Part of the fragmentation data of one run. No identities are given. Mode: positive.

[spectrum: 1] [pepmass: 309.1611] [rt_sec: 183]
| Ion m/z | Relative intensity |
| :--- | :--- |
| 163.122 | 7 |
| 193.122 | 7 |
| 210.127 | 8 |
| 245.065 | 7 |
| 253.081 | 9 |
| 254.053 | 7 |
| 291.144 | 7 |
| 293.176 | 7 |
| 307.151 | 100 |
| 309.165 | 49 |

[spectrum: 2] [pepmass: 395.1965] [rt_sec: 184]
| Ion m/z | Relative intensity |
| :--- | :--- |
| 123.044 | 45 |
| 124.083 | 45 |
| 188.104 | 52 |
| 199.130 | 42 |
| 205.196 | 45 |
| 213.024 | 40 |
| 300.148 | 43 |
| 329.179 | 43 |
| 341.091 | 45 |
| 393.183 | 100 |

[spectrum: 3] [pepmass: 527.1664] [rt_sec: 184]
| Ion m/z | Relative intensity |
| :--- | :--- |
| 153.055 | 9 |
| 154.060 | 14 |
| 181.048 | 100 |
| 182.051 | 10 |
| 185.080 | 19 |
| 199.061 | 13 |
| 241.072 | 11 |
| 325.087 | 14 |
| 343.104 | 17 |
| 365.137 | 9 |

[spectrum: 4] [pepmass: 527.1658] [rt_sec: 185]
| Ion m/z | Relative intensity |
| :--- | :--- |
| 153.054 | 17 |
| 154.060 | 10 |
| 181.049 | 100 |
| 182.052 | 11 |
| 185.080 | 28 |
| 199.059 | 16 |
| 283.153 | 9 |
| 325.088 | 15 |
| 343.103 | 39 |
| 365.134 | 8 |

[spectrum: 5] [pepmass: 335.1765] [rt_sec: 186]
| Ion m/z | Relative intensity |
| :--- | :--- |
| 105.033 | 23 |
| 149.059 | 74 |
| 150.061 | 26 |
| 152.084 | 22 |
| 165.055 | 25 |
| 225.150 | 23 |
| 282.153 | 24 |
| 285.080 | 26 |
| 333.162 | 43 |
| 335.179 | 100 |

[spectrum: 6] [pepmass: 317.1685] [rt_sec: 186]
| Ion m/z | Relative intensity |
| :--- | :--- |
| 105.033 | 33 |
| 107.048 | 100 |
| 108.052 | 13 |
| 133.064 | 46 |
| 134.069 | 14 |
| 147.079 | 14 |
| 149.059 | 72 |
| 150.063 | 19 |
| 187.110 | 30 |
| 281.154 | 14 |

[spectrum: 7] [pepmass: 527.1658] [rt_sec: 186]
| Ion m/z | Relative intensity |
| :--- | :--- |
| 125.063 | 10 |
| 140.045 | 13 |
| 153.055 | 18 |
| 181.047 | 100 |
| 182.052 | 26 |
| 185.083 | 10 |
| 199.059 | 22 |
| 265.139 | 15 |
| 283.153 | 11 |
| 343.100 | 31 |

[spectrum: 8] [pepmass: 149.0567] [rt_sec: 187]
| Ion m/z | Relative intensity |
| :--- | :--- |
| 101.120 | 5 |
| 105.033 | 74 |
| 106.036 | 7 |
| 121.982 | 4 |
| 123.049 | 5 |
| 123.082 | 6 |
| 131.007 | 4 |
| 140.060 | 6 |
| 147.044 | 6 |
| 149.059 | 100 |

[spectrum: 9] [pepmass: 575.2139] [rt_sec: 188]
| Ion m/z | Relative intensity |
| :--- | :--- |
| 159.070 | 4 |
| 226.118 | 3 |
| 233.077 | 12 |
| 265.141 | 3 |
| 337.109 | 5 |
| 357.108 | 3 |
| 365.134 | 100 |
| 365.194 | 5 |
| 366.135 | 26 |
| 398.166 | 3 |

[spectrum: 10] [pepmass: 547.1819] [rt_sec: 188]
| Ion m/z | Relative intensity |
| :--- | :--- |
| 181.049 | 9 |
| 182.055 | 5 |
| 233.078 | 16 |
| 257.120 | 4 |
| 293.094 | 4 |
| 335.182 | 15 |
| 337.104 | 100 |
| 338.106 | 28 |
| 339.110 | 5 |
| 470.804 | 5 |

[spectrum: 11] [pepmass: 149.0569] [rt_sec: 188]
| Ion m/z | Relative intensity |
| :--- | :--- |
| 93.070 | 2 |
| 105.033 | 41 |
| 106.034 | 8 |
| 107.040 | 2 |
| 132.003 | 2 |
| 147.088 | 2 |
| 149.059 | 100 |

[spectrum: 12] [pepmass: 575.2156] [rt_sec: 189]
| Ion m/z | Relative intensity |
| :--- | :--- |
| 121.063 | 4 |
| 173.100 | 3 |
| 233.079 | 10 |
| 353.103 | 4 |
| 365.134 | 100 |
| 365.190 | 3 |
| 366.138 | 12 |
| 367.140 | 4 |
| 381.042 | 3 |
| 444.706 | 3 |

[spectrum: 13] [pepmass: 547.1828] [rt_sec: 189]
| Ion m/z | Relative intensity |
| :--- | :--- |
| 104.108 | 4 |
| 181.046 | 8 |
| 207.067 | 5 |
| 233.078 | 18 |
| 234.083 | 5 |
| 335.148 | 5 |
| 337.105 | 100 |
| 338.106 | 27 |
| 339.110 | 5 |
| 516.493 | 4 |

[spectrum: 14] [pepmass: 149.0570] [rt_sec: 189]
| Ion m/z | Relative intensity |
| :--- | :--- |
| 105.034 | 26 |
| 106.034 | 6 |
| 110.020 | 2 |
| 128.072 | 2 |
| 130.013 | 2 |
| 149.059 | 100 |

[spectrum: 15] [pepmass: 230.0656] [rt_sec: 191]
| Ion m/z | Relative intensity |
| :--- | :--- |
| 105.033 | 25 |
| 149.059 | 100 |
| 150.063 | 19 |
| 151.061 | 5 |
| 153.091 | 6 |
| 155.103 | 4 |
| 178.997 | 6 |
| 193.127 | 7 |
| 211.095 | 42 |
| 212.098 | 11 |

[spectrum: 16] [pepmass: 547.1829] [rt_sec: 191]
| Ion m/z | Relative intensity |
| :--- | :--- |
| 140.044 | 5 |
| 181.049 | 10 |
| 197.079 | 4 |
| 211.148 | 4 |
| 233.075 | 13 |
| 335.184 | 8 |
| 337.104 | 100 |
| 337.161 | 4 |
| 338.106 | 23 |
| 343.104 | 4 |

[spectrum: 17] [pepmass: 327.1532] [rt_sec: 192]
| Ion m/z | Relative intensity |
| :--- | :--- |
| 131.047 | 16 |
| 133.063 | 27 |
| 137.060 | 27 |
| 163.075 | 16 |
| 205.123 | 15 |
| 267.267 | 21 |
| 274.186 | 15 |
| 285.279 | 90 |
| 295.132 | 22 |
| 325.197 | 100 |

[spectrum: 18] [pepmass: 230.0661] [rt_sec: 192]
| Ion m/z | Relative intensity |
| :--- | :--- |
| 105.033 | 48 |
| 106.037 | 8 |
| 149.059 | 100 |
| 150.063 | 13 |
| 151.066 | 8 |
| 192.148 | 6 |
| 211.095 | 56 |
| 212.098 | 13 |
| 219.076 | 7 |
| 230.069 | 41 |

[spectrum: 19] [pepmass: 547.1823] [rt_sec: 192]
| Ion m/z | Relative intensity |
| :--- | :--- |
| 181.048 | 19 |
| 182.053 | 7 |
| 185.080 | 4 |
| 233.075 | 18 |
| 337.104 | 100 |
| 338.107 | 39 |
| 339.113 | 5 |
| 343.098 | 5 |
| 366.138 | 5 |
| 459.129 | 5 |

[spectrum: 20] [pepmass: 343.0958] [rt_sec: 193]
| Ion m/z | Relative intensity |
| :--- | :--- |
| 105.032 | 29 |
| 137.060 | 9 |
| 163.075 | 100 |
| 164.079 | 10 |
| 181.048 | 22 |
| 199.073 | 4 |
| 283.026 | 5 |
| 291.198 | 4 |
| 295.131 | 5 |
| 325.091 | 7 |

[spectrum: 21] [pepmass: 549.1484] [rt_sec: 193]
| Ion m/z | Relative intensity |
| :--- | :--- |
| 167.071 | 4 |
| 181.049 | 5 |
| 233.075 | 12 |
| 234.081 | 5 |
| 337.103 | 100 |
| 338.107 | 25 |
| 339.108 | 5 |
| 339.186 | 5 |
| 345.111 | 6 |
| 549.156 | 26 |

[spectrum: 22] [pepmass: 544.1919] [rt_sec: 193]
| Ion m/z | Relative intensity |
| :--- | :--- |
| 153.054 | 11 |
| 181.049 | 65 |
| 185.079 | 26 |
| 199.061 | 16 |
| 233.076 | 11 |
| 325.095 | 17 |
| 337.103 | 100 |
| 338.107 | 9 |
| 343.101 | 18 |
| 344.099 | 9 |

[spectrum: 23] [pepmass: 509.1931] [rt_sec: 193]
| Ion m/z | Relative intensity |
| :--- | :--- |
| 149.058 | 12 |
| 153.055 | 16 |
| 181.049 | 100 |
| 182.049 | 14 |
| 199.062 | 16 |
| 233.077 | 28 |
| 249.109 | 7 |
| 325.089 | 19 |
| 326.101 | 8 |
| 343.103 | 29 |

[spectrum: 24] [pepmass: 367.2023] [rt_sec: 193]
| Ion m/z | Relative intensity |
| :--- | :--- |
| 115.054 | 5 |
| 163.026 | 5 |
| 251.121 | 6 |
| 285.269 | 6 |
| 309.165 | 8 |
| 317.206 | 6 |
| 365.004 | 6 |
| 365.134 | 100 |
| 365.193 | 16 |
| 367.208 | 37 |

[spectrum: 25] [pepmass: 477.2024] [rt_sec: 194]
| Ion m/z | Relative intensity |
| :--- | :--- |
| 205.062 | 12 |
| 219.082 | 12 |
| 223.074 | 15 |
| 233.077 | 14 |
| 267.121 | 17 |
| 267.155 | 26 |
| 279.136 | 76 |
| 280.148 | 16 |
| 297.147 | 100 |
| 298.152 | 16 |

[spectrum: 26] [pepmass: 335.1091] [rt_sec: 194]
| Ion m/z | Relative intensity |
| :--- | :--- |
| 125.095 | 55 |
| 137.058 | 46 |
| 149.058 | 52 |
| 150.065 | 100 |
| 230.068 | 96 |
| 239.087 | 44 |
| 267.051 | 52 |
| 278.101 | 42 |
| 317.153 | 54 |
| 333.195 | 49 |

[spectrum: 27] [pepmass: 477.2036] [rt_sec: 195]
| Ion m/z | Relative intensity |
| :--- | :--- |
| 195.076 | 10 |
| 211.074 | 11 |
| 219.080 | 11 |
| 237.089 | 17 |
| 267.116 | 15 |
| 267.156 | 14 |
| 279.136 | 69 |
| 280.139 | 28 |
| 297.147 | 100 |
| 298.151 | 25 |

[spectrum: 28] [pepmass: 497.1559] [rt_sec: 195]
| Ion m/z | Relative intensity |
| :--- | :--- |
| 151.039 | 100 |
| 152.043 | 17 |
| 153.054 | 19 |
| 169.050 | 26 |
| 185.079 | 45 |
| 186.084 | 14 |
| 279.139 | 13 |
| 295.078 | 30 |
| 297.153 | 13 |
| 313.091 | 51 |

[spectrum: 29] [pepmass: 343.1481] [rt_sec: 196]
| Ion m/z | Relative intensity |
| :--- | :--- |
| 105.033 | 46 |
| 106.037 | 7 |
| 143.103 | 5 |
| 163.075 | 100 |
| 164.078 | 14 |
| 172.076 | 5 |
| 289.175 | 5 |
| 292.101 | 5 |
| 297.110 | 5 |
| 309.177 | 5 |

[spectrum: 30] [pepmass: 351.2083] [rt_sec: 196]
| Ion m/z | Relative intensity |
| :--- | :--- |
| 106.065 | 7 |
| 108.085 | 7 |
| 151.095 | 9 |
| 235.089 | 10 |
| 249.156 | 7 |
| 275.128 | 9 |
| 333.204 | 10 |
| 349.159 | 18 |
| 349.197 | 25 |
| 351.213 | 100 |

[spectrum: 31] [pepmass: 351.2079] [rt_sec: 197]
| Ion m/z | Relative intensity |
| :--- | :--- |
| 167.073 | 6 |
| 205.122 | 8 |
| 235.094 | 17 |
| 258.113 | 7 |
| 293.138 | 6 |
| 294.069 | 6 |
| 333.205 | 7 |
| 349.166 | 13 |
| 349.201 | 16 |
| 351.212 | 100 |

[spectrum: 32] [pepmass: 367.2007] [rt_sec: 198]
| Ion m/z | Relative intensity |
| :--- | :--- |
| 193.080 | 4 |
| 249.148 | 3 |
| 251.123 | 17 |
| 265.143 | 3 |
| 267.156 | 3 |
| 291.152 | 3 |
| 309.164 | 7 |
| 365.135 | 100 |
| 365.192 | 16 |
| 365.227 | 7 |

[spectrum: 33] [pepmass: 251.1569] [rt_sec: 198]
| Ion m/z | Relative intensity |
| :--- | :--- |
| 107.085 | 43 |
| 153.089 | 20 |
| 163.079 | 20 |
| 190.130 | 20 |
| 196.131 | 22 |
| 211.102 | 22 |
| 212.034 | 31 |
| 230.045 | 28 |
| 249.102 | 31 |
| 249.146 | 100 |

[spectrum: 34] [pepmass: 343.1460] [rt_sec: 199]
| Ion m/z | Relative intensity |
| :--- | :--- |
| 105.033 | 40 |
| 121.103 | 5 |
| 129.062 | 5 |
| 137.061 | 5 |
| 147.042 | 5 |
| 163.075 | 100 |
| 164.079 | 10 |
| 201.118 | 5 |
| 275.198 | 6 |
| 293.205 | 6 |

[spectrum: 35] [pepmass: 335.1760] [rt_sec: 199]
| Ion m/z | Relative intensity |
| :--- | :--- |
| 106.030 | 47 |
| 118.065 | 49 |
| 142.061 | 44 |
| 149.057 | 100 |
| 150.061 | 76 |
| 209.191 | 45 |
| 222.082 | 47 |
| 233.068 | 51 |
| 236.073 | 56 |
| 299.186 | 53 |

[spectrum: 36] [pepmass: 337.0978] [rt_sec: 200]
| Ion m/z | Relative intensity |
| :--- | :--- |
| 99.975 | 4 |
| 109.063 | 4 |
| 123.044 | 3 |
| 182.056 | 3 |
| 193.122 | 4 |
| 223.097 | 5 |
| 257.248 | 4 |
| 335.145 | 4 |
| 335.180 | 37 |
| 337.102 | 100 |

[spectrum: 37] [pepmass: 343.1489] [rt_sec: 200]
| Ion m/z | Relative intensity |
| :--- | :--- |
| 105.033 | 40 |
| 118.040 | 5 |
| 119.081 | 7 |
| 147.080 | 7 |
| 163.074 | 100 |
| 164.076 | 12 |
| 175.072 | 6 |
| 181.050 | 7 |
| 223.092 | 5 |
| 291.201 | 8 |

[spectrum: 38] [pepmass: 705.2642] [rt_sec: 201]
| Ion m/z | Relative intensity |
| :--- | :--- |
| 105.029 | 16 |
| 123.043 | 17 |
| 137.058 | 16 |
| 153.050 | 15 |
| 167.067 | 16 |
| 181.048 | 76 |
| 182.054 | 19 |
| 183.054 | 15 |
| 343.102 | 36 |
| 365.134 | 100 |

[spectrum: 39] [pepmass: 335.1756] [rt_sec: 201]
| Ion m/z | Relative intensity |
| :--- | :--- |
| 105.029 | 37 |
| 106.033 | 45 |
| 135.013 | 31 |
| 150.062 | 100 |
| 159.125 | 41 |
| 181.051 | 47 |
| 202.112 | 31 |
| 333.137 | 45 |
| 333.163 | 49 |
| 333.198 | 38 |

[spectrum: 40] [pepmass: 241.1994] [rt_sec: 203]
| Ion m/z | Relative intensity |
| :--- | :--- |
| 111.117 | 9 |
| 115.041 | 10 |
| 155.105 | 19 |
| 182.048 | 10 |
| 197.076 | 9 |
| 201.109 | 14 |
| 205.121 | 11 |
| 207.133 | 11 |
| 209.150 | 17 |
| 241.203 | 100 |

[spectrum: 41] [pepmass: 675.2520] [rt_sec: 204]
| Ion m/z | Relative intensity |
| :--- | :--- |
| 137.059 | 29 |
| 149.059 | 14 |
| 151.038 | 100 |
| 152.042 | 18 |
| 169.047 | 14 |
| 181.048 | 67 |
| 313.091 | 59 |
| 337.105 | 41 |
| 365.133 | 61 |
| 365.196 | 14 |

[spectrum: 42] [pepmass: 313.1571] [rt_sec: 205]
| Ion m/z | Relative intensity |
| :--- | :--- |
| 105.034 | 35 |
| 149.060 | 100 |
| 197.059 | 8 |
| 211.072 | 11 |
| 237.090 | 11 |
| 267.160 | 10 |
| 279.137 | 8 |
| 311.176 | 15 |
| 311.255 | 10 |
| 313.160 | 34 |

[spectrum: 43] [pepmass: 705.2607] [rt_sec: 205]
| Ion m/z | Relative intensity |
| :--- | :--- |
| 137.059 | 9 |
| 153.055 | 7 |
| 181.049 | 100 |
| 182.052 | 14 |
| 199.060 | 17 |
| 343.100 | 54 |
| 343.149 | 8 |
| 344.106 | 12 |
| 365.135 | 65 |
| 366.135 | 20 |

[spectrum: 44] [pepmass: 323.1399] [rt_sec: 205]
| Ion m/z | Relative intensity |
| :--- | :--- |
| 149.052 | 24 |
| 178.068 | 35 |
| 195.158 | 25 |
| 205.097 | 23 |
| 243.114 | 25 |
| 265.246 | 32 |
| 278.107 | 25 |
| 291.161 | 24 |
| 305.167 | 25 |
| 321.171 | 100 |

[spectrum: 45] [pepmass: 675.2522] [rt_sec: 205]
| Ion m/z | Relative intensity |
| :--- | :--- |
| 151.038 | 100 |
| 163.073 | 22 |
| 181.048 | 80 |
| 182.052 | 15 |
| 313.091 | 64 |
| 314.090 | 21 |
| 331.152 | 16 |
| 335.184 | 15 |
| 337.103 | 37 |
| 365.136 | 59 |

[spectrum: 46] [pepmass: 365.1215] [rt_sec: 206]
| Ion m/z | Relative intensity |
| :--- | :--- |
| 125.095 | 72 |
| 141.110 | 58 |
| 149.057 | 54 |
| 219.100 | 52 |
| 248.080 | 68 |
| 277.123 | 52 |
| 309.674 | 52 |
| 331.188 | 100 |
| 363.183 | 68 |
| 363.212 | 96 |

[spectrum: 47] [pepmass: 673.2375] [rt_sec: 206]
| Ion m/z | Relative intensity |
| :--- | :--- |
| 151.038 | 32 |
| 153.055 | 10 |
| 169.047 | 8 |
| 181.049 | 100 |
| 182.055 | 12 |
| 199.059 | 11 |
| 313.091 | 31 |
| 331.150 | 11 |
| 343.100 | 30 |
| 343.151 | 9 |

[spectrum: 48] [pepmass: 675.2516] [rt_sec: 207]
| Ion m/z | Relative intensity |
| :--- | :--- |
| 137.057 | 9 |
| 151.038 | 100 |
| 152.043 | 12 |
| 169.049 | 11 |
| 295.083 | 7 |
| 313.091 | 58 |
| 314.094 | 10 |
| 327.158 | 10 |
| 337.103 | 13 |
| 365.135 | 15 |

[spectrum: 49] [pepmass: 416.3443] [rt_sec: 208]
| Ion m/z | Relative intensity |
| :--- | :--- |
| 97.065 | 9 |
| 98.095 | 9 |
| 167.076 | 9 |
| 171.096 | 9 |
| 205.051 | 11 |
| 212.050 | 9 |
| 255.195 | 9 |
| 361.224 | 11 |
| 365.114 | 9 |
| 416.349 | 100 |

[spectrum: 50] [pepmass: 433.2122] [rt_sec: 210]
| Ion m/z | Relative intensity |
| :--- | :--- |
| 107.049 | 23 |
| 133.063 | 15 |
| 147.087 | 15 |
| 187.110 | 15 |
| 249.146 | 19 |
| 307.168 | 100 |
| 308.171 | 16 |
| 349.177 | 29 |
| 361.178 | 20 |
| 433.216 | 26 |

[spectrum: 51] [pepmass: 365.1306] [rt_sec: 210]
| Ion m/z | Relative intensity |
| :--- | :--- |
| 96.992 | 2 |
| 127.073 | 2 |
| 184.176 | 2 |
| 191.106 | 2 |
| 193.119 | 3 |
| 248.087 | 2 |
| 271.142 | 2 |
| 347.340 | 2 |
| 363.212 | 3 |
| 365.135 | 100 |

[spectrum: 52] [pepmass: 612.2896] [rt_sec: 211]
| Ion m/z | Relative intensity |
| :--- | :--- |
| 107.048 | 21 |
| 133.048 | 21 |
| 150.076 | 16 |
| 283.167 | 100 |
| 284.172 | 36 |
| 285.173 | 21 |
| 295.104 | 25 |
| 307.168 | 54 |
| 349.176 | 24 |
| 441.146 | 19 |

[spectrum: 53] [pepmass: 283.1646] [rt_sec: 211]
| Ion m/z | Relative intensity |
| :--- | :--- |
| 105.033 | 10 |
| 107.048 | 100 |
| 108.051 | 23 |
| 133.068 | 11 |
| 135.117 | 10 |
| 147.084 | 13 |
| 158.033 | 9 |
| 166.060 | 9 |
| 189.130 | 13 |
| 283.164 | 23 |

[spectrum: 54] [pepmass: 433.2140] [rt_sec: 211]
| Ion m/z | Relative intensity |
| :--- | :--- |
| 107.049 | 59 |
| 131.048 | 14 |
| 145.063 | 18 |
| 148.082 | 13 |
| 173.059 | 20 |
| 307.168 | 100 |
| 308.171 | 18 |
| 349.176 | 34 |
| 361.176 | 31 |
| 379.192 | 17 |

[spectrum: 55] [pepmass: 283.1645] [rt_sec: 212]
| Ion m/z | Relative intensity |
| :--- | :--- |
| 107.049 | 100 |
| 108.052 | 12 |
| 121.062 | 8 |
| 121.098 | 9 |
| 156.050 | 8 |
| 174.050 | 8 |
| 189.127 | 20 |
| 195.055 | 9 |
| 223.204 | 9 |
| 236.162 | 8 |

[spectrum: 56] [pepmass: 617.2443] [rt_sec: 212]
| Ion m/z | Relative intensity |
| :--- | :--- |
| 107.051 | 100 |
| 132.093 | 66 |
| 137.095 | 59 |
| 153.094 | 64 |
| 271.136 | 61 |
| 307.171 | 73 |
| 337.099 | 80 |
| 474.690 | 73 |
| 492.298 | 59 |
| 614.254 | 93 |

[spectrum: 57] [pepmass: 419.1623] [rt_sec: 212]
| Ion m/z | Relative intensity |
| :--- | :--- |
| 145.064 | 39 |
| 156.057 | 20 |
| 167.071 | 26 |
| 173.059 | 35 |
| 205.084 | 100 |
| 217.084 | 72 |
| 235.095 | 57 |
| 265.109 | 23 |
| 330.110 | 46 |
| 383.147 | 55 |

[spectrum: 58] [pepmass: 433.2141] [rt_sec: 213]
| Ion m/z | Relative intensity |
| :--- | :--- |
| 107.049 | 18 |
| 131.049 | 18 |
| 187.110 | 14 |
| 213.127 | 11 |
| 307.168 | 100 |
| 308.171 | 37 |
| 349.178 | 20 |
| 361.179 | 28 |
| 362.182 | 14 |
| 379.191 | 15 |

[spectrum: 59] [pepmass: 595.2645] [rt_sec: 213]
| Ion m/z | Relative intensity |
| :--- | :--- |
| 107.048 | 44 |
| 131.049 | 25 |
| 283.165 | 36 |
| 295.106 | 35 |
| 307.168 | 100 |
| 349.176 | 38 |
| 361.179 | 22 |
| 373.178 | 19 |
| 379.184 | 26 |
| 409.193 | 24 |

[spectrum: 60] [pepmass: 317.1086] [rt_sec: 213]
| Ion m/z | Relative intensity |
| :--- | :--- |
| 105.034 | 19 |
| 107.048 | 68 |
| 108.053 | 13 |
| 133.063 | 37 |
| 134.068 | 11 |
| 149.058 | 100 |
| 177.089 | 14 |
| 191.107 | 16 |
| 297.147 | 34 |
| 299.147 | 11 |

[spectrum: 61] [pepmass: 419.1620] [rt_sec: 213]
| Ion m/z | Relative intensity |
| :--- | :--- |
| 167.070 | 46 |
| 173.060 | 28 |
| 205.086 | 100 |
| 206.088 | 56 |
| 217.086 | 79 |
| 235.095 | 54 |
| 247.097 | 34 |
| 265.105 | 50 |
| 330.108 | 25 |
| 383.146 | 31 |

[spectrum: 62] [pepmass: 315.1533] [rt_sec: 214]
| Ion m/z | Relative intensity |
| :--- | :--- |
| 105.033 | 20 |
| 105.069 | 9 |
| 106.035 | 6 |
| 107.048 | 100 |
| 108.050 | 11 |
| 133.064 | 53 |
| 134.068 | 7 |
| 149.059 | 77 |
| 191.105 | 10 |
| 277.124 | 10 |

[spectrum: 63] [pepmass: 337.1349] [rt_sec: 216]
| Ion m/z | Relative intensity |
| :--- | :--- |
| 105.068 | 30 |
| 127.073 | 27 |
| 171.120 | 28 |
| 189.131 | 28 |
| 194.004 | 35 |
| 195.066 | 35 |
| 217.092 | 29 |
| 261.143 | 29 |
| 301.138 | 27 |
| 335.185 | 100 |

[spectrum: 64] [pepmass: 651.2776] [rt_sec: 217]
| Ion m/z | Relative intensity |
| :--- | :--- |
| 307.186 | 14 |
| 309.165 | 10 |
| 335.141 | 12 |
| 337.103 | 100 |
| 337.137 | 30 |
| 338.107 | 19 |
| 338.142 | 11 |
| 342.150 | 8 |
| 460.281 | 8 |
| 588.347 | 8 |

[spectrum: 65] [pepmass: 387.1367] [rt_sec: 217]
| Ion m/z | Relative intensity |
| :--- | :--- |
| 167.070 | 27 |
| 305.080 | 28 |
| 319.094 | 34 |
| 337.107 | 100 |
| 338.111 | 41 |
| 339.116 | 28 |
| 351.120 | 36 |
| 357.130 | 23 |
| 369.133 | 76 |
| 385.215 | 23 |

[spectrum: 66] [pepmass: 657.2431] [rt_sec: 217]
| Ion m/z | Relative intensity |
| :--- | :--- |
| 91.055 | 18 |
| 93.070 | 11 |
| 140.043 | 15 |
| 181.048 | 100 |
| 315.150 | 14 |
| 337.099 | 13 |
| 343.100 | 32 |
| 387.146 | 11 |
| 509.962 | 11 |
| 529.547 | 11 |

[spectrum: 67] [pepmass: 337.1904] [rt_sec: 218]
| Ion m/z | Relative intensity |
| :--- | :--- |
| 149.127 | 61 |
| 165.127 | 68 |
| 207.091 | 74 |
| 219.133 | 71 |
| 238.087 | 66 |
| 265.142 | 76 |
| 277.110 | 66 |
| 287.084 | 66 |
| 335.185 | 74 |
| 335.215 | 100 |

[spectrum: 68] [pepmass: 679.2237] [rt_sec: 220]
| Ion m/z | Relative intensity |
| :--- | :--- |
| 129.068 | 10 |
| 179.000 | 8 |
| 191.108 | 12 |
| 337.103 | 84 |
| 338.103 | 16 |
| 363.169 | 8 |
| 365.135 | 100 |
| 366.135 | 30 |
| 367.143 | 10 |
| 679.233 | 10 |

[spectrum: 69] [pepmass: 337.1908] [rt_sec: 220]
| Ion m/z | Relative intensity |
| :--- | :--- |
| 175.106 | 28 |
| 177.072 | 37 |
| 195.091 | 33 |
| 229.161 | 51 |
| 245.077 | 28 |
| 251.099 | 30 |
| 317.178 | 41 |
| 319.214 | 28 |
| 335.179 | 100 |
| 335.222 | 40 |

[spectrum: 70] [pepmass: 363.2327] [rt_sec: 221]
| Ion m/z | Relative intensity |
| :--- | :--- |
| 105.031 | 61 |
| 109.101 | 24 |
| 163.073 | 88 |
| 164.078 | 100 |
| 195.092 | 38 |
| 217.144 | 24 |
| 243.100 | 28 |
| 327.207 | 29 |
| 361.197 | 25 |
| 361.230 | 32 |

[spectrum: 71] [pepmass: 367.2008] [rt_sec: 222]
| Ion m/z | Relative intensity |
| :--- | :--- |
| 123.041 | 5 |
| 155.104 | 5 |
| 195.099 | 17 |
| 205.159 | 4 |
| 225.107 | 3 |
| 243.102 | 4 |
| 267.153 | 4 |
| 276.207 | 5 |
| 365.135 | 100 |
| 365.193 | 9 |

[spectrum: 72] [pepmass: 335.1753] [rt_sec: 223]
| Ion m/z | Relative intensity |
| :--- | :--- |
| 98.973 | 9 |
| 123.042 | 9 |
| 149.060 | 30 |
| 150.064 | 16 |
| 210.118 | 9 |
| 253.174 | 14 |
| 277.099 | 12 |
| 282.030 | 9 |
| 333.169 | 19 |
| 335.180 | 100 |

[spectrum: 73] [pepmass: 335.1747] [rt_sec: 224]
| Ion m/z | Relative intensity |
| :--- | :--- |
| 105.032 | 32 |
| 149.059 | 67 |
| 150.065 | 100 |
| 167.071 | 27 |
| 222.094 | 27 |
| 237.171 | 29 |
| 302.084 | 29 |
| 303.114 | 31 |
| 333.158 | 43 |
| 333.201 | 43 |

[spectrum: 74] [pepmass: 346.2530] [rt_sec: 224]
| Ion m/z | Relative intensity |
| :--- | :--- |
| 127.107 | 16 |
| 155.104 | 19 |
| 163.075 | 17 |
| 164.079 | 22 |
| 193.161 | 31 |
| 211.170 | 34 |
| 227.165 | 16 |
| 275.198 | 29 |
| 293.211 | 68 |
| 311.219 | 100 |

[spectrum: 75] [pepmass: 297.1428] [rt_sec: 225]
| Ion m/z | Relative intensity |
| :--- | :--- |
| 209.117 | 23 |
| 211.073 | 32 |
| 223.074 | 18 |
| 237.091 | 34 |
| 257.247 | 45 |
| 261.124 | 16 |
| 275.257 | 18 |
| 279.137 | 79 |
| 280.139 | 25 |
| 297.147 | 100 |

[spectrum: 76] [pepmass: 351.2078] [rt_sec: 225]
| Ion m/z | Relative intensity |
| :--- | :--- |
| 127.042 | 2 |
| 155.995 | 2 |
| 191.143 | 2 |
| 193.118 | 3 |
| 209.122 | 2 |
| 223.079 | 2 |
| 284.114 | 2 |
| 317.199 | 2 |
| 349.196 | 12 |
| 351.213 | 100 |

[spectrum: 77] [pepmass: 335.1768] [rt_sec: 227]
| Ion m/z | Relative intensity |
| :--- | :--- |
| 149.056 | 30 |
| 150.063 | 21 |
| 151.086 | 10 |
| 152.102 | 11 |
| 178.073 | 9 |
| 190.072 | 10 |
| 193.097 | 10 |
| 301.096 | 10 |
| 333.165 | 22 |
| 335.181 | 100 |

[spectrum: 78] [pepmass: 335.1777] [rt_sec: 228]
| Ion m/z | Relative intensity |
| :--- | :--- |
| 94.978 | 8 |
| 106.039 | 13 |
| 111.045 | 7 |
| 149.059 | 24 |
| 150.063 | 22 |
| 192.106 | 7 |
| 224.087 | 8 |
| 333.098 | 9 |
| 333.160 | 10 |
| 335.182 | 100 |

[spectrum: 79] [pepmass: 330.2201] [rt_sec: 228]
| Ion m/z | Relative intensity |
| :--- | :--- |
| 105.033 | 17 |
| 105.068 | 9 |
| 149.059 | 100 |
| 209.114 | 34 |
| 211.072 | 9 |
| 277.178 | 28 |
| 279.179 | 9 |
| 295.190 | 65 |
| 296.194 | 15 |
| 314.161 | 8 |

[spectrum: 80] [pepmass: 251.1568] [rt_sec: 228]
| Ion m/z | Relative intensity |
| :--- | :--- |
| 101.006 | 72 |
| 105.029 | 78 |
| 127.113 | 52 |
| 155.108 | 74 |
| 166.112 | 74 |
| 189.084 | 63 |
| 201.090 | 59 |
| 209.064 | 59 |
| 235.060 | 78 |
| 249.147 | 100 |

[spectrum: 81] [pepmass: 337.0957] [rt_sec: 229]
| Ion m/z | Relative intensity |
| :--- | :--- |
| 123.042 | 16 |
| 129.053 | 12 |
| 189.131 | 13 |
| 217.086 | 12 |
| 219.056 | 12 |
| 229.156 | 12 |
| 239.137 | 14 |
| 323.186 | 14 |
| 335.178 | 100 |
| 335.217 | 28 |

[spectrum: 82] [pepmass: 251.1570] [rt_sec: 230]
| Ion m/z | Relative intensity |
| :--- | :--- |
| 97.063 | 26 |
| 120.055 | 25 |
| 127.118 | 25 |
| 163.084 | 29 |
| 167.106 | 39 |
| 228.098 | 25 |
| 231.066 | 27 |
| 233.150 | 53 |
| 233.192 | 26 |
| 249.148 | 100 |

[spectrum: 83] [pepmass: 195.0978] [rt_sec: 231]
| Ion m/z | Relative intensity |
| :--- | :--- |
| 97.995 | 5 |
| 105.033 | 100 |
| 106.038 | 10 |
| 106.079 | 6 |
| 123.042 | 12 |
| 134.104 | 6 |
| 135.115 | 21 |
| 147.114 | 6 |
| 175.149 | 13 |
| 177.095 | 6 |

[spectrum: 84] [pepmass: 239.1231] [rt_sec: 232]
| Ion m/z | Relative intensity |
| :--- | :--- |
| 105.033 | 51 |
| 105.080 | 4 |
| 106.035 | 3 |
| 163.075 | 100 |
| 164.076 | 17 |
| 168.070 | 3 |
| 203.103 | 3 |
| 205.122 | 3 |
| 219.173 | 6 |
| 220.134 | 3 |

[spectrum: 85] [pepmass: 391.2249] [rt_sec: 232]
| Ion m/z | Relative intensity |
| :--- | :--- |
| 204.135 | 12 |
| 213.112 | 14 |
| 217.145 | 13 |
| 231.123 | 33 |
| 232.122 | 11 |
| 245.137 | 15 |
| 355.209 | 13 |
| 356.214 | 17 |
| 373.222 | 100 |
| 374.224 | 17 |

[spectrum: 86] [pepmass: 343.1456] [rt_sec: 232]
| Ion m/z | Relative intensity |
| :--- | :--- |
| 97.065 | 6 |
| 105.033 | 60 |
| 163.075 | 100 |
| 164.077 | 11 |
| 167.110 | 6 |
| 225.043 | 8 |
| 260.094 | 6 |
| 301.219 | 6 |
| 305.210 | 8 |
| 309.204 | 12 |

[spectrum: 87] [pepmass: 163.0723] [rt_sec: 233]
| Ion m/z | Relative intensity |
| :--- | :--- |
| 105.032 | 100 |
| 106.035 | 12 |
| 116.973 | 4 |
| 119.084 | 4 |
| 128.050 | 5 |
| 134.069 | 4 |
| 139.978 | 4 |
| 140.061 | 4 |
| 155.975 | 4 |
| 163.076 | 67 |

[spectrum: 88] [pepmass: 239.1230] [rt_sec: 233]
| Ion m/z | Relative intensity |
| :--- | :--- |
| 105.033 | 45 |
| 106.036 | 5 |
| 163.075 | 100 |
| 164.078 | 12 |
| 207.106 | 2 |
| 228.116 | 2 |

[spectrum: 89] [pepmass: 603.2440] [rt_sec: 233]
| Ion m/z | Relative intensity |
| :--- | :--- |
| 121.105 | 5 |
| 243.160 | 5 |
| 245.148 | 5 |
| 261.108 | 19 |
| 267.155 | 7 |
| 269.084 | 5 |
| 365.135 | 100 |
| 366.137 | 38 |
| 367.174 | 5 |
| 487.475 | 6 |

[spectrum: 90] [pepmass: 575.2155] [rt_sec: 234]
| Ion m/z | Relative intensity |
| :--- | :--- |
| 251.159 | 6 |
| 261.110 | 51 |
| 335.177 | 6 |
| 337.105 | 100 |
| 338.107 | 29 |
| 339.106 | 7 |
| 365.138 | 17 |
| 366.134 | 7 |
| 412.245 | 6 |
| 572.327 | 8 |

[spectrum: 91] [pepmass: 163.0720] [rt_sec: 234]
| Ion m/z | Relative intensity |
| :--- | :--- |
| 103.051 | 8 |
| 105.034 | 100 |
| 106.037 | 11 |
| 128.050 | 5 |
| 131.051 | 5 |
| 139.985 | 5 |
| 145.060 | 5 |
| 151.032 | 5 |
| 154.057 | 4 |
| 163.075 | 92 |

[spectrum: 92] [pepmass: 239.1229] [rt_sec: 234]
| Ion m/z | Relative intensity |
| :--- | :--- |
| 105.033 | 52 |
| 106.035 | 14 |
| 123.116 | 10 |
| 147.979 | 5 |
| 159.109 | 5 |
| 163.075 | 100 |
| 164.079 | 28 |
| 193.155 | 6 |
| 195.049 | 7 |
| 199.065 | 5 |

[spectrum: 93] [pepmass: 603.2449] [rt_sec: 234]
| Ion m/z | Relative intensity |
| :--- | :--- |
| 259.091 | 12 |
| 261.108 | 22 |
| 289.136 | 15 |
| 365.135 | 100 |
| 366.142 | 49 |
| 368.144 | 12 |
| 387.142 | 21 |
| 448.264 | 12 |
| 458.011 | 12 |
| 505.282 | 12 |

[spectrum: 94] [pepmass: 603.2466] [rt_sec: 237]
| Ion m/z | Relative intensity |
| :--- | :--- |
| 159.120 | 5 |
| 191.135 | 5 |
| 261.109 | 27 |
| 262.113 | 5 |
| 363.177 | 5 |
| 365.134 | 100 |
| 366.137 | 37 |
| 367.138 | 12 |
| 482.222 | 5 |
| 600.032 | 5 |

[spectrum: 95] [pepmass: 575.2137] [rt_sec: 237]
| Ion m/z | Relative intensity |
| :--- | :--- |
| 233.081 | 7 |
| 261.107 | 45 |
| 262.115 | 12 |
| 337.105 | 100 |
| 337.159 | 5 |
| 338.107 | 29 |
| 365.138 | 7 |
| 366.124 | 6 |
| 417.144 | 5 |
| 521.338 | 5 |

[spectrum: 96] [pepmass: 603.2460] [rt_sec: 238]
| Ion m/z | Relative intensity |
| :--- | :--- |
| 133.099 | 5 |
| 175.101 | 3 |
| 190.092 | 3 |
| 261.109 | 27 |
| 262.115 | 6 |
| 365.060 | 4 |
| 365.134 | 100 |
| 366.137 | 29 |
| 367.155 | 4 |
| 411.249 | 4 |

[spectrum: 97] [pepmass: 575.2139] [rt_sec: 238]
| Ion m/z | Relative intensity |
| :--- | :--- |
| 143.106 | 9 |
| 261.109 | 63 |
| 262.114 | 8 |
| 335.187 | 6 |
| 336.233 | 5 |
| 337.104 | 100 |
| 338.107 | 18 |
| 339.110 | 6 |
| 340.074 | 8 |
| 521.348 | 6 |

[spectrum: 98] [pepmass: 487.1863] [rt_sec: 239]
| Ion m/z | Relative intensity |
| :--- | :--- |
| 107.050 | 7 |
| 131.044 | 8 |
| 141.067 | 7 |
| 145.064 | 8 |
| 149.059 | 7 |
| 153.050 | 7 |
| 261.108 | 15 |
| 325.142 | 100 |
| 326.146 | 38 |
| 327.146 | 7 |

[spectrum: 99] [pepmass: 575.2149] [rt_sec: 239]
| Ion m/z | Relative intensity |
| :--- | :--- |
| 93.068 | 4 |
| 143.105 | 5 |
| 261.109 | 38 |
| 262.113 | 8 |
| 335.182 | 6 |
| 337.103 | 100 |
| 337.191 | 5 |
| 338.106 | 37 |
| 339.109 | 8 |
| 340.066 | 6 |

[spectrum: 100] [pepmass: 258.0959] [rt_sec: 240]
| Ion m/z | Relative intensity |
| :--- | :--- |
| 105.033 | 43 |
| 106.035 | 5 |
| 117.089 | 4 |
| 123.043 | 3 |
| 163.075 | 100 |
| 164.077 | 15 |
| 239.127 | 35 |
| 240.131 | 11 |
| 241.132 | 3 |
| 256.263 | 3 |

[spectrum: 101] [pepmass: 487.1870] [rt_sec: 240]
| Ion m/z | Relative intensity |
| :--- | :--- |
| 120.055 | 12 |
| 130.069 | 11 |
| 251.123 | 16 |
| 261.108 | 29 |
| 265.145 | 13 |
| 325.142 | 100 |
| 326.146 | 29 |
| 357.134 | 12 |
| 485.229 | 27 |
| 487.185 | 16 |

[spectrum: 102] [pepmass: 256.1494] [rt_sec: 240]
| Ion m/z | Relative intensity |
| :--- | :--- |
| 105.033 | 30 |
| 106.038 | 4 |
| 117.090 | 3 |
| 163.075 | 100 |
| 164.078 | 10 |
| 177.090 | 3 |
| 181.080 | 3 |
| 239.128 | 3 |

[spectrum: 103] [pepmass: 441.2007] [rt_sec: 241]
| Ion m/z | Relative intensity |
| :--- | :--- |
| 97.104 | 8 |
| 105.070 | 7 |
| 223.129 | 7 |
| 233.075 | 10 |
| 295.195 | 8 |
| 373.266 | 9 |
| 409.254 | 7 |
| 438.288 | 9 |
| 439.222 | 7 |
| 441.207 | 100 |

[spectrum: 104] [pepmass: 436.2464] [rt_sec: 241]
| Ion m/z | Relative intensity |
| :--- | :--- |
| 144.098 | 27 |
| 213.113 | 28 |
| 227.126 | 90 |
| 231.120 | 100 |
| 232.125 | 33 |
| 241.149 | 29 |
| 245.137 | 100 |
| 401.214 | 95 |
| 402.219 | 35 |
| 436.246 | 62 |

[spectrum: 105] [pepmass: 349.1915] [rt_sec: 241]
| Ion m/z | Relative intensity |
| :--- | :--- |
| 105.031 | 97 |
| 151.098 | 76 |
| 172.078 | 66 |
| 178.095 | 68 |
| 186.051 | 71 |
| 187.148 | 66 |
| 215.101 | 76 |
| 315.184 | 100 |
| 333.208 | 92 |
| 347.183 | 92 |

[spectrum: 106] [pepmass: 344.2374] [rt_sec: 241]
| Ion m/z | Relative intensity |
| :--- | :--- |
| 91.054 | 8 |
| 105.033 | 20 |
| 106.035 | 9 |
| 163.074 | 100 |
| 164.077 | 17 |
| 199.060 | 9 |
| 205.122 | 8 |
| 291.190 | 8 |
| 309.206 | 14 |
| 342.231 | 8 |

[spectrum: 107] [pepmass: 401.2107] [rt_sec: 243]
| Ion m/z | Relative intensity |
| :--- | :--- |
| 125.098 | 76 |
| 157.086 | 82 |
| 163.069 | 69 |
| 214.117 | 51 |
| 227.129 | 100 |
| 229.048 | 53 |
| 258.098 | 57 |
| 282.147 | 55 |
| 383.209 | 63 |
| 399.314 | 57 |

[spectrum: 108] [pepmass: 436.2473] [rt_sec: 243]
| Ion m/z | Relative intensity |
| :--- | :--- |
| 213.112 | 44 |
| 227.126 | 35 |
| 231.121 | 28 |
| 245.136 | 28 |
| 319.153 | 10 |
| 383.201 | 20 |
| 384.207 | 9 |
| 401.216 | 100 |
| 402.219 | 26 |
| 403.221 | 11 |

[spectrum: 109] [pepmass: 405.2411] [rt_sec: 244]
| Ion m/z | Relative intensity |
| :--- | :--- |
| 171.100 | 26 |
| 189.113 | 24 |
| 217.143 | 83 |
| 218.145 | 16 |
| 227.125 | 33 |
| 245.138 | 64 |
| 246.141 | 12 |
| 369.226 | 40 |
| 387.235 | 100 |
| 388.240 | 27 |

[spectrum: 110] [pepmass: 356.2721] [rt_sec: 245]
| Ion m/z | Relative intensity |
| :--- | :--- |
| 125.096 | 100 |
| 154.092 | 53 |
| 163.107 | 76 |
| 188.066 | 64 |
| 200.085 | 56 |
| 219.167 | 62 |
| 226.121 | 53 |
| 229.196 | 53 |
| 254.088 | 58 |
| 323.218 | 56 |

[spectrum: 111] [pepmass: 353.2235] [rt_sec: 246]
| Ion m/z | Relative intensity |
| :--- | :--- |
| 105.070 | 4 |
| 201.155 | 4 |
| 209.114 | 4 |
| 209.137 | 4 |
| 215.023 | 5 |
| 282.097 | 4 |
| 295.154 | 4 |
| 333.212 | 4 |
| 351.209 | 28 |
| 353.228 | 100 |

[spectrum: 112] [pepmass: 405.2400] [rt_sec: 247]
| Ion m/z | Relative intensity |
| :--- | :--- |
| 171.101 | 17 |
| 189.113 | 10 |
| 217.142 | 25 |
| 227.128 | 21 |
| 245.138 | 30 |
| 369.225 | 23 |
| 370.233 | 13 |
| 387.237 | 100 |
| 388.239 | 28 |
| 389.242 | 10 |

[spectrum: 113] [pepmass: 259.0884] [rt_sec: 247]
| Ion m/z | Relative intensity |
| :--- | :--- |
| 103.072 | 88 |
| 128.063 | 53 |
| 147.117 | 65 |
| 163.078 | 55 |
| 164.077 | 86 |
| 165.085 | 82 |
| 218.926 | 53 |
| 221.120 | 55 |
| 234.131 | 57 |
| 257.244 | 100 |

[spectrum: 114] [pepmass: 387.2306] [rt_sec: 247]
| Ion m/z | Relative intensity |
| :--- | :--- |
| 125.096 | 100 |
| 171.103 | 63 |
| 195.134 | 31 |
| 212.139 | 27 |
| 223.131 | 34 |
| 227.128 | 66 |
| 238.106 | 41 |
| 369.223 | 53 |
| 369.258 | 48 |
| 370.232 | 30 |

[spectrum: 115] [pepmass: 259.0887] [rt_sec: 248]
| Ion m/z | Relative intensity |
| :--- | :--- |
| 113.062 | 38 |
| 115.039 | 42 |
| 125.095 | 40 |
| 163.071 | 40 |
| 164.075 | 60 |
| 179.000 | 40 |
| 182.072 | 45 |
| 200.107 | 45 |
| 230.109 | 45 |
| 257.246 | 100 |

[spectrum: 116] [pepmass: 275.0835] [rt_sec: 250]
| Ion m/z | Relative intensity |
| :--- | :--- |
| 123.082 | 60 |
| 133.065 | 57 |
| 135.114 | 100 |
| 147.119 | 53 |
| 163.987 | 53 |
| 198.113 | 70 |
| 221.153 | 57 |
| 241.140 | 81 |
| 257.244 | 66 |
| 258.257 | 64 |

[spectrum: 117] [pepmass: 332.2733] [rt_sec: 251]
| Ion m/z | Relative intensity |
| :--- | :--- |
| 105.033 | 44 |
| 109.100 | 10 |
| 137.058 | 9 |
| 149.059 | 100 |
| 150.062 | 12 |
| 173.073 | 7 |
| 196.081 | 8 |
| 261.114 | 8 |
| 314.266 | 32 |
| 315.273 | 9 |

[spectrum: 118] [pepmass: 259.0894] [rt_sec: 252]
| Ion m/z | Relative intensity |
| :--- | :--- |
| 97.063 | 5 |
| 105.033 | 8 |
| 117.088 | 8 |
| 121.103 | 8 |
| 163.072 | 8 |
| 164.078 | 7 |
| 209.156 | 5 |
| 221.150 | 8 |
| 257.247 | 8 |
| 259.092 | 100 |

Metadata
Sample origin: Homo sapiens
Mass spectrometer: maXis
Material: skin swab
Data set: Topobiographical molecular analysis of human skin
